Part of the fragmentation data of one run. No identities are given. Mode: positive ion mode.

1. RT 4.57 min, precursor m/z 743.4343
87.046: 12
89.061: 59
131.071: 11
133.086: 100
155.073: 11
175.100: 7
177.113: 53
283.176: 7
327.203: 8
371.230: 10
375.203: 7
419.230: 12
740.396: 9
740.896: 13

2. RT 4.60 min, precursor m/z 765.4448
87.045: 7
89.061: 31
131.069: 8
133.087: 100
137.061: 10
155.073: 7
177.112: 34
195.122: 7
221.145: 10
283.177: 11
327.203: 8
762.411: 13
762.907: 10
763.402: 10

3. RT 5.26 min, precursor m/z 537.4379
114.093: 7
198.185: 6
209.165: 8
226.191: 6
228.160: 7
293.259: 12
310.287: 5
312.255: 4
406.342: 15
423.370: 4
424.355: 7
519.426: 38
520.433: 14
537.437: 100

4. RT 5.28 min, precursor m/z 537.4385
114.093: 7
209.166: 8
226.192: 6
233.193: 6
293.257: 9
294.248: 7
310.288: 7
333.253: 6
406.348: 11
423.371: 13
424.352: 6
519.427: 36
520.430: 20
537.437: 100

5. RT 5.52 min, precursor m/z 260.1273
117.034: 7
131.002: 20
145.029: 38
146.032: 6
147.046: 7
149.013: 15
163.037: 16
167.018: 7
175.039: 100
176.042: 9
260.129: 17

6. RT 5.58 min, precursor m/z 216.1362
103.055: 46
126.092: 6
131.049: 100
132.054: 5
149.012: 4
198.120: 4
200.127: 6
216.137: 36

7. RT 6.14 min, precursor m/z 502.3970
118.086: 16
186.124: 14
326.268: 7
368.290: 7
385.317: 100
386.322: 30

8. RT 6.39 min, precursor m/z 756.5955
184.072: 100
185.076: 5
199.170: 13
227.199: 5
754.428: 25
754.936: 9
756.599: 71

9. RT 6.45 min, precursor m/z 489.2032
131.002: 20
149.014: 32
167.023: 20
228.970: 35
246.980: 100
248.974: 7
264.988: 11
311.133: 7
341.133: 7
397.157: 51
398.160: 9
415.168: 62
416.172: 13
433.178: 9

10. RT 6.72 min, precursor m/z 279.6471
86.098: 17
104.107: 14
125.000: 38
131.002: 10
136.933: 17
154.942: 12
162.948: 14
180.957: 18
181.024: 10
184.073: 100
190.961: 11
198.967: 16
216.979: 15
240.099: 19

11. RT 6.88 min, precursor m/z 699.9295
89.061: 11
133.086: 18
155.071: 4
177.113: 8
183.173: 5
227.200: 100
228.205: 19
243.124: 5
393.207: 6
437.238: 8
481.264: 6

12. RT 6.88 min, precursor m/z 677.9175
89.061: 7
133.086: 15
183.176: 5
227.201: 100
228.203: 14
393.208: 5
437.237: 5

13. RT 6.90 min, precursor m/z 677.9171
89.060: 9
133.085: 16
177.112: 5
183.175: 6
227.201: 100
228.205: 15
393.210: 6
437.236: 6

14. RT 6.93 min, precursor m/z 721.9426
89.061: 7
133.086: 16
177.112: 7
227.200: 100
228.204: 18
437.236: 4

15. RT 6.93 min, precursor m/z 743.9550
89.060: 10
133.085: 17
177.111: 7
227.201: 100
228.205: 15
437.236: 4

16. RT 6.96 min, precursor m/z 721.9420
89.061: 6
133.086: 12
177.112: 7
227.200: 100
228.204: 17

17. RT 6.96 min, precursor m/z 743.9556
89.061: 6
133.086: 15
177.113: 5
227.201: 100
228.203: 16

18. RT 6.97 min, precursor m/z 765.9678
89.060: 5
133.086: 15
177.112: 7
183.174: 5
227.201: 100
228.203: 15

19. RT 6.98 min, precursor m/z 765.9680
89.061: 5
133.086: 14
177.111: 4
227.200: 100
228.203: 18

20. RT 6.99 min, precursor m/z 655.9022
89.061: 5
133.085: 12
227.200: 100
228.204: 15

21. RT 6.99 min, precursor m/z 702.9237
89.061: 4
133.086: 10
183.174: 5
227.201: 100
228.204: 17
699.399: 17
699.903: 20
700.401: 10

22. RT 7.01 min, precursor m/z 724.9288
133.085: 11
227.200: 100
228.204: 15
721.412: 12
721.915: 11
722.416: 7
724.922: 62

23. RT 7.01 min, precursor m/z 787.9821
89.060: 6
104.108: 5
133.086: 14
177.112: 5
227.200: 100
228.204: 16
459.246: 5
518.322: 7

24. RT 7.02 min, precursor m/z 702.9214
133.085: 10
227.200: 100
228.204: 16
362.173: 28
363.177: 6
699.398: 11
699.902: 15
700.402: 8

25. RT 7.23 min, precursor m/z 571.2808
166.086: 51
184.075: 78
192.100: 20
201.054: 26
251.177: 33
310.141: 33
336.158: 18
338.142: 31
373.107: 38
374.111: 20
401.104: 27
458.195: 22
486.190: 100
487.196: 26

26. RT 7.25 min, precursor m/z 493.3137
89.061: 1
155.067: 1
184.074: 3
227.200: 14
228.204: 4
337.205: 3
355.191: 1
478.328: 1
493.313: 100

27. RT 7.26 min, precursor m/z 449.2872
227.200: 10
228.205: 4
449.288: 100

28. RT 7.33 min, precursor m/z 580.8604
133.085: 6
227.201: 100
228.204: 17
237.160: 4

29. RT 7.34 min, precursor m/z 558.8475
89.060: 4
133.086: 6
227.200: 100
228.204: 17

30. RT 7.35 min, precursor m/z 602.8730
89.061: 5
133.086: 10
227.201: 100
228.076: 5
228.204: 13
255.232: 10
294.111: 6
308.127: 4
320.125: 5

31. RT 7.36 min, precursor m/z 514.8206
227.201: 100
228.204: 17

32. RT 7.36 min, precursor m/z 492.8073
133.086: 5
227.201: 100
228.204: 13

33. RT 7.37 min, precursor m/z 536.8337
133.085: 4
227.201: 100
228.204: 18

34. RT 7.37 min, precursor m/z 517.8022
227.200: 100
228.204: 17
514.788: 6
517.800: 68

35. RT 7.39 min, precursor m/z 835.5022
227.201: 7
228.203: 4
229.207: 1
835.503: 100

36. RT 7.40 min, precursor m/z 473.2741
227.201: 100
228.203: 13
277.098: 5
470.266: 9
470.760: 13
471.269: 4
473.273: 47

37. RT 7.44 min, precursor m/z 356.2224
103.053: 5
131.049: 25
133.100: 4
135.044: 100
136.047: 10
157.064: 4
161.059: 11
187.077: 5
356.221: 5

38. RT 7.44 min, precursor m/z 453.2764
174.073: 7
196.086: 9
227.200: 100
228.205: 24
280.299: 4
450.266: 14
450.765: 13
451.263: 7
453.274: 63

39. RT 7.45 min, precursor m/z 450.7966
89.063: 5
161.063: 9
174.073: 9
183.176: 4
196.084: 13
215.105: 7
218.094: 6
227.201: 100
228.204: 22
240.108: 5
251.080: 7
277.096: 6
280.303: 8
318.188: 7

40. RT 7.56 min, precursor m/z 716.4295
133.087: 8
211.204: 4
255.232: 82
256.235: 17
713.414: 15
713.919: 11
714.418: 6
716.425: 100

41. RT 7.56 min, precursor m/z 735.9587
133.084: 10
177.114: 6
184.074: 6
255.231: 100
256.234: 19

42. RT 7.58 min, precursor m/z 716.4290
89.061: 5
133.086: 5
184.071: 6
255.232: 79
256.235: 11
261.129: 3
713.413: 12
713.919: 11
714.424: 4
716.423: 100

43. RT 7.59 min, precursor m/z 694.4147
89.062: 5
133.084: 4
255.232: 76
256.237: 15
647.430: 4
691.403: 13
691.907: 6
692.400: 5
694.411: 100

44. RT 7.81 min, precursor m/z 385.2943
144.100: 9
149.013: 4
186.123: 20
324.325: 9
326.271: 4
368.291: 4
385.294: 100

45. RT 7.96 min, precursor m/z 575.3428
89.061: 2
133.087: 2
255.231: 38
256.236: 8
283.264: 2
572.329: 2
572.836: 3
575.340: 100

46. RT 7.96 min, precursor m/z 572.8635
133.085: 5
255.231: 100
256.235: 17

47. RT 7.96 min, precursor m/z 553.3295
255.232: 46
256.237: 9
550.316: 5
550.823: 3
553.327: 100

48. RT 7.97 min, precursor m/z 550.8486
133.087: 5
255.232: 100
256.235: 20

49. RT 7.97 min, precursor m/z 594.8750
89.061: 19
133.091: 20
255.231: 100
256.241: 12
283.264: 57
284.266: 14
481.256: 11
539.291: 13
592.541: 18

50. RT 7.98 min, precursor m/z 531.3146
89.061: 2
133.087: 2
255.232: 50
256.236: 10
528.309: 4
528.811: 3
531.314: 100

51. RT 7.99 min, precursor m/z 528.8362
89.059: 4
255.232: 100
256.235: 20

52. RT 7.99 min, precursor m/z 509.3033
89.061: 3
255.232: 58
256.235: 12
506.294: 5
506.790: 5
509.301: 100

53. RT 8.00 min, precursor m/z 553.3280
133.088: 5
233.071: 5
255.189: 5
255.233: 71
256.237: 14
283.262: 4
550.829: 5
551.326: 7
551.649: 4
553.327: 100

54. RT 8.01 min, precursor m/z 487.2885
89.063: 3
99.044: 3
255.232: 69
256.235: 16
260.108: 4
337.207: 4
484.279: 13
484.783: 9
487.289: 100

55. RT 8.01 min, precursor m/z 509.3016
160.057: 2
184.074: 3
255.232: 60
256.237: 13
506.291: 4
506.786: 3
507.300: 4
509.301: 100

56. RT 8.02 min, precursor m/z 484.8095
89.062: 6
99.044: 5
109.101: 6
183.081: 4
238.099: 4
251.078: 7
255.232: 100
256.235: 19
260.106: 7

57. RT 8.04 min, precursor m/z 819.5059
133.085: 1
177.112: 1
255.232: 4
256.235: 3
257.238: 1
283.263: 9
284.268: 2
815.988: 1
816.490: 1
816.984: 1
819.507: 100

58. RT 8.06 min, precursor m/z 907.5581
89.061: 3
133.086: 9
177.113: 3
255.231: 23
256.233: 4
283.264: 47
284.264: 11
775.489: 3
840.503: 3
841.011: 3
904.039: 6
904.541: 6
905.050: 4
907.557: 100

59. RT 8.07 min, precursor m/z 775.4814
89.061: 1
133.086: 1
255.232: 2
256.234: 2
257.238: 1
283.263: 11
284.266: 2
771.957: 1
772.460: 1
775.481: 100

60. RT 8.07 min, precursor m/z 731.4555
89.062: 1
133.087: 1
184.074: 2
255.231: 1
256.234: 1
283.263: 11
284.266: 2
727.929: 1
728.426: 1
731.455: 100

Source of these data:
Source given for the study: food metagenome
Mass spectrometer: maXis
Method: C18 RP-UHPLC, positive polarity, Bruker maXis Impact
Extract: ethanol
Project: GFOP - Food - Plate5 meat
